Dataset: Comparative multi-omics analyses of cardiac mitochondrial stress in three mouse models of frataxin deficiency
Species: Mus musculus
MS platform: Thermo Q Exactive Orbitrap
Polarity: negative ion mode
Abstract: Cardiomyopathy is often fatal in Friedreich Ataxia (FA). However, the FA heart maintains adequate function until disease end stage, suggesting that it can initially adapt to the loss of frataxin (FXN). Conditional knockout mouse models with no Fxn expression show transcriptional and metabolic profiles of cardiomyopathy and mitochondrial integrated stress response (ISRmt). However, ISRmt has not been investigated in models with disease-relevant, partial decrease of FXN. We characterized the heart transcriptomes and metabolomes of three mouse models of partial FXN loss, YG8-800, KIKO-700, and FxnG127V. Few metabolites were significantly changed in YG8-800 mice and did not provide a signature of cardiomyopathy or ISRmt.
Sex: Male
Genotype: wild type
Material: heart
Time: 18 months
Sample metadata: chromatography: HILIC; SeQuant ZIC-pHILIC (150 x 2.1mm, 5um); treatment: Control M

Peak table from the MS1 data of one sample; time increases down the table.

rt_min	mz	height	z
15.28	234.098	1.9e4	-
15.28	463.070	1.8e4	-
15.28	106.041	1.8e4	-
15.30	114.936	6.1e4	-
15.30	238.981	2.3e4	-
15.32	89.046	1.8e4	-
15.32	109.000	1.5e4	-
15.32	244.985	1.4e4	-
15.34	230.530	1.3e5	-
15.34	462.067	9.3e4	-
15.34	177.032	3.4e4	-
15.37	143.054	1.5e4	-
15.39	394.906	1.4e4	-
15.41	299.007	4.4e4	-
15.41	282.958	3.5e4	-
15.41	485.198	1.6e4	-
15.41	358.943	1.6e4	-
15.43	381.009	1.7e4	-
15.43	183.041	1.4e4	-
15.46	114.936	6.2e4	-
15.46	164.957	1.8e4	-
15.46	119.025	1.6e4	-
15.46	177.055	1.6e4	-
15.48	154.965	5.8e4	-
15.48	116.983	5.4e4	-
15.48	168.041	1.5e4	-
15.50	120.035	3.5e4	-
15.50	272.883	1.7e4	-
15.52	323.146	3.8e4	-
15.52	177.031	3.5e4	-
15.52	128.030	2.1e4	-
15.52	154.034	1.5e4	-
15.52	235.046	1.4e4	-
15.57	167.035	5.0e4	-
15.57	161.024	4.5e4	-
15.57	132.982	2.3e4	-
15.57	206.046	1.7e4	-
15.57	171.030	1.7e4	-
15.57	183.066	1.7e4	-
15.57	125.061	1.4e4	-
15.59	100.012	1.9e4	-
15.59	114.030	1.8e4	-
15.59	191.046	1.8e4	-
15.59	181.947	1.7e4	-
15.59	246.981	1.5e4	-
15.61	154.051	5.9e4	-
15.61	120.045	1.5e4	-
15.63	176.981	1.3e4	-
15.66	119.025	1.8e4	-
15.66	166.062	1.4e4	-
15.68	169.025	1.8e4	-
15.68	336.887	1.7e4	-
15.68	199.134	1.4e4	-
15.72	145.014	2.0e4	-
15.72	195.066	1.6e4	-
15.72	140.012	1.6e4	-
15.72	89.002	1.6e4	-
15.74	154.928	4.5e4	-
15.74	119.947	2.2e4	-
15.74	140.986	1.4e4	-
15.77	227.101	1.1e5	-
15.77	203.057	4.4e4	-
15.77	168.005	2.4e4	-
15.77	128.040	2.0e4	-
15.77	165.041	1.4e4	-
15.79	265.057	8.4e4	-
15.79	146.095	2.8e4	-
15.79	287.110	2.4e4	-
15.79	230.076	2.2e4	-
15.79	243.075	1.6e4	-
15.79	385.091	1.5e4	-
15.81	156.005	6.1e4	-
15.81	303.088	3.0e4	-
15.81	148.015	2.2e4	-
15.81	385.016	2.0e4	-
15.81	205.072	1.5e4	-
15.81	166.062	1.4e4	-
15.83	237.124	4.1e4	-
15.83	154.026	3.8e4	-
15.83	208.934	3.2e4	-
15.83	169.050	3.0e4	-
15.83	313.186	2.8e4	-
15.83	309.104	2.2e4	-
15.83	162.893	2.0e4	-
15.83	140.072	1.5e4	-
15.85	579.027	6.5e4	1
15.85	114.936	5.7e4	-
15.85	150.001	3.2e4	-
15.85	234.872	2.4e4	-
15.85	137.986	2.1e4	-
15.85	115.921	1.7e4	-
15.85	186.041	1.5e4	-
15.85	136.015	1.5e4	-
15.85	206.004	1.4e4	-
15.85	210.931	1.4e4	-
15.88	149.024	6.0e4	-
15.88	240.871	3.7e4	-
15.88	289.010	2.9e4	-
15.88	239.140	2.2e4	-
15.88	119.024	2.1e4	-
